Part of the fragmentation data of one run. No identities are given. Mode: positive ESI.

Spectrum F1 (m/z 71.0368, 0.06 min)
DOMINANT: 56.965
MAJOR: 55.055
MINOR: 57.058, 67.510
TRACE: 55.019, 58.505, 60.958

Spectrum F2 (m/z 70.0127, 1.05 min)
DOMINANT: 56.965
MINOR: 67.510
TRACE: 58.505, 59.522

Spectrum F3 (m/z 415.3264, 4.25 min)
DOMINANT: 95.085, 107.085, 109.101, 119.086, 121.101, 133.101, 147.117, 397.318, 415.332
MAJOR: 145.103

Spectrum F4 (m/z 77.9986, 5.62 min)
DOMINANT: 52.019
MAJOR: 72.937
MINOR: 63.998
TRACE: 55.019, 61.011

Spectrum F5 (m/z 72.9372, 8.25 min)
DOMINANT: 56.050
MAJOR: 55.055
MINOR: 57.034, 57.058, 59.522, 71.029, 72.937
TRACE: 55.935, 60.958, 68.527

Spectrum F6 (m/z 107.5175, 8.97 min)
DOMINANT: 86.006
MINOR: 67.935, 95.012, 97.009
TRACE: 77.002, 85.007, 88.004

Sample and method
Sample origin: Mus musculus
Instrument: Q-Exactive
Preparation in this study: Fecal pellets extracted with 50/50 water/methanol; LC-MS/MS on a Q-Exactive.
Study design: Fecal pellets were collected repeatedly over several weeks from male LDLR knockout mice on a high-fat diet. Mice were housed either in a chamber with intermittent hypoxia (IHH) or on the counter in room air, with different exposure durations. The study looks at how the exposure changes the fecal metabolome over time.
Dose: 4 weeks
Latitude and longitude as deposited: 32.84 N, 117.26 W
Time: collection 8
Cage: 10
Material: feces
Medium: high-fat diet
Extract: 50/50 water/methanol
Genotype: LDLR knockout
Setting: In chamber
Treatment: intermittent hypoxia (IHH)
Project: Mouse Fecal Metabolites
Keywords: Mouse, Fecal, Feces
